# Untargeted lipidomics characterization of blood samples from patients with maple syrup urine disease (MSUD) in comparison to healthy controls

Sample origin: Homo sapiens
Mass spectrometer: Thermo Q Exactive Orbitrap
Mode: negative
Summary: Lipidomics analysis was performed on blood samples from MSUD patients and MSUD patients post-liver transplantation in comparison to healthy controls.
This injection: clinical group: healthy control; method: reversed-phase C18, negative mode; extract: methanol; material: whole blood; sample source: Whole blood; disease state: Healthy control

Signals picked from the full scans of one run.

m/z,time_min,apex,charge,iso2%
572.3373,1.87,1.7e5,1,-
213.1855,1.87,1.7e5,1,-
407.1874,1.87,8.1e4,1,-
474.2627,1.87,7.5e4,1,-
250.1447,1.87,5.4e4,-,-
305.2157,1.87,4.4e4,-,-
708.3732,1.87,3.3e4,-,-
621.3049,1.87,3.1e4,-,-
692.4149,1.87,2.9e4,-,-
584.7850,1.87,2.8e4,2,-
383.2804,1.87,1.0e4,-,-
289.1296,1.87,8.2e3,-,-
552.2958,1.88,6.9e4,1,-
483.3692,1.88,2.4e4,-,-
578.3104,1.88,2.1e4,-,-
200.8582,1.88,2.0e4,-,-
574.7811,1.88,1.2e4,-,-
355.2493,1.88,9.5e3,-,-
411.2423,1.90,1.3e5,-,-
388.1581,1.90,3.1e4,-,-
706.4299,1.90,2.8e4,-,-
653.3245,1.90,2.4e4,-,-
299.2228,1.90,1.5e4,-,-
161.9345,1.90,1.4e4,-,-
648.3881,1.90,1.4e4,-,-
225.0249,1.90,1.3e4,-,-
624.3157,1.91,1.5e5,1,-
566.3098,1.91,1.3e5,1,-
455.2686,1.91,8.7e4,-,-
734.3896,1.91,5.8e4,1,26
580.2789,1.91,4.7e4,-,-
601.2853,1.91,3.5e4,-,-
650.3322,1.91,3.5e4,-,-
182.9877,1.91,2.5e4,-,-
718.4301,1.91,1.8e4,-,-
720.8315,1.91,1.6e4,-,-
523.7557,1.91,1.6e4,-,-
215.1285,1.91,1.5e4,-,-
651.3731,1.91,1.2e4,-,-
343.2128,1.91,1.1e4,-,-
171.9460,1.91,1.0e4,-,-
275.2018,1.92,1.4e5,1,-
713.3538,1.92,8.8e4,1,-
492.3546,1.92,6.0e4,1,-
499.2947,1.92,5.2e4,-,-
737.4187,1.92,4.3e4,-,-
543.3206,1.92,3.7e4,-,-
565.3147,1.92,2.4e4,-,-
587.3469,1.92,2.4e4,-,-
666.3632,1.92,2.3e4,-,-
462.2607,1.92,2.2e4,-,-
437.3274,1.92,2.1e4,-,-
648.3519,1.92,2.1e4,-,-
704.4141,1.92,1.9e4,-,-
217.0390,1.92,1.9e4,-,-
538.3152,1.92,1.6e4,-,-
167.0704,1.92,1.2e4,-,-
734.8477,1.92,1.1e4,-,-
570.3414,1.92,1.9e5,1,-
720.4459,1.92,4.9e4,1,-
701.3524,1.92,4.0e4,-,-
495.2736,1.92,3.5e4,-,-
711.8263,1.92,2.3e4,-,-
477.3586,1.92,2.2e4,-,-
475.3431,1.92,1.8e4,-,-
366.6908,1.92,1.6e4,-,-
270.2521,1.92,1.4e4,-,-
267.1968,1.92,9.3e3,-,-
503.7586,1.93,7.0e4,2,-
392.2575,1.93,5.0e4,-,-
403.1952,1.93,4.3e4,-,-
808.4549,1.93,2.7e4,-,-
953.4938,1.93,2.1e4,-,-
650.3678,1.93,1.9e4,-,-
721.8388,1.93,1.4e4,-,-
414.2944,1.93,1.3e4,-,-
211.1699,1.93,9.8e3,-,-
597.2821,1.94,1.0e5,2,-
1008.5245,1.94,6.4e4,1,23
610.2899,1.94,4.4e4,-,-
588.2760,1.94,3.8e4,-,-
664.3476,1.94,3.4e4,-,-
712.8337,1.94,2.7e4,-,-
634.7928,1.94,2.5e4,-,-
676.3474,1.94,1.5e4,-,-
634.3350,1.94,1.4e4,-,-
515.6808,1.95,1.2e5,2,-
412.2858,1.95,3.4e4,-,-
904.5561,1.95,3.4e4,1,-
574.2791,1.95,1.7e4,-,-
212.1287,1.95,1.2e4,-,-
301.1659,1.95,1.0e4,-,-
597.3048,1.95,1.7e5,1,-
751.4342,1.95,1.3e5,1,-
468.2732,1.95,5.2e4,-,-
941.4566,1.95,5.1e4,-,-
485.3851,1.95,2.9e4,-,-
606.3412,1.95,2.7e4,-,-
887.4250,1.95,2.5e4,-,-
281.2403,1.95,2.3e4,-,-
760.4047,1.95,1.8e4,-,-
520.3490,1.95,1.7e4,-,-
315.1816,1.95,1.4e4,-,-
287.1138,1.95,1.3e4,-,-
289.1294,1.95,1.0e4,-,-
163.0754,1.95,1.0e4,-,-
482.3488,1.97,2.6e5,1,-
592.3261,1.97,6.2e4,-,-
483.2736,1.97,3.2e4,-,-
762.4204,1.97,3.1e4,-,-
422.3278,1.97,3.0e4,-,-
438.3590,1.97,2.3e4,-,-
605.7819,1.97,1.6e4,-,-
620.3571,1.97,1.4e4,-,-
255.2217,1.97,1.3e4,-,-
480.2733,1.97,1.3e5,-,-
251.2015,1.97,8.2e4,1,-
429.2860,1.97,6.1e4,-,-
652.3472,1.97,5.7e4,1,-
611.2977,1.97,5.2e4,2,-
494.2890,1.99,1.6e5,1,-
283.2280,1.99,7.6e4,-,-
285.2436,1.99,5.6e4,-,-
810.5297,1.99,1.4e4,-,-
415.2635,2.00,2.0e5,1,-
478.2946,2.00,1.6e5,1,-
347.2262,2.00,8.5e4,1,-
408.2521,2.00,5.0e4,-,-
678.3631,2.00,3.5e4,-,-
142.9237,2.00,2.2e4,-,-
575.2862,2.00,1.8e4,-,-
325.2749,2.00,2.2e5,1,-
528.3091,2.00,1.1e5,-,-
594.3415,2.00,7.4e4,-,-
550.3152,2.00,7.4e4,-,-
466.2934,2.00,7.2e4,-,-
588.3304,2.00,5.6e4,-,-
646.3364,2.00,5.4e4,-,-
449.3274,2.00,4.7e4,-,-
421.2032,2.00,4.5e4,-,-
684.3500,2.00,3.8e4,-,-
634.3730,2.00,3.1e4,-,-
596.2736,2.00,3.0e4,2,-
544.2661,2.00,2.9e4,-,-
911.4459,2.00,2.7e4,-,-
483.3693,2.00,2.5e4,-,-
1151.6179,2.00,2.1e4,-,-
379.2450,2.00,2.0e4,-,-
803.4919,2.00,1.8e4,-,-
650.4043,2.01,1.2e5,1,-
323.2593,2.01,7.3e4,-,-
136.0574,2.01,5.4e4,-,-
626.7952,2.01,4.6e4,2,-
613.0332,2.01,4.3e4,-,-
697.3572,2.01,4.1e4,-,-
1107.5958,2.01,2.9e4,-,-
554.3016,2.01,2.6e4,-,-
572.2815,2.01,2.5e4,-,-
601.7869,2.01,2.4e4,-,-
1179.5762,2.01,2.3e4,1,76
588.7781,2.01,2.2e4,-,-
606.7900,2.01,2.1e4,-,-
466.3619,2.01,1.9e4,-,-
604.8088,2.01,1.8e4,-,-
301.1657,2.01,1.5e4,-,-
564.3308,2.03,1.9e5,1,-
660.3504,2.03,1.2e5,1,-
593.2876,2.03,8.9e4,2,-
509.2889,2.03,8.2e4,-,-
672.3526,2.03,7.3e4,-,-
580.3269,2.03,5.2e4,-,-
454.2942,2.03,4.4e4,-,-
551.2996,2.03,4.0e4,-,-
690.3622,2.03,3.7e4,-,-
311.2592,2.03,3.1e4,-,-
267.2331,2.03,3.1e4,-,-
451.3432,2.03,2.7e4,-,-
981.4875,2.03,2.4e4,-,-
218.0060,2.03,2.1e4,-,-
159.9778,2.03,1.7e4,-,-
239.1287,2.03,1.7e4,-,-
713.3353,2.03,1.4e4,-,-
165.0398,2.04,2.6e5,-,-
438.2625,2.04,2.5e5,1,-
149.0084,2.04,1.3e5,-,-
598.2894,2.04,1.3e5,2,-
594.2951,2.04,1.3e5,2,-
510.2830,2.04,1.1e5,1,-
925.4618,2.04,1.0e5,1,21
1109.6104,2.04,9.1e4,1,55
506.2883,2.04,6.4e4,-,-
572.3363,2.04,3.2e4,-,-
369.3011,2.04,2.9e4,-,-
166.0394,2.04,2.9e4,-,-
509.3849,2.04,2.8e4,-,-
156.9799,2.04,2.7e4,-,-
1149.6054,2.04,2.6e4,-,-
635.7999,2.04,2.6e4,2,-
183.0654,2.04,1.8e4,-,-
287.1137,2.04,1.7e4,-,-
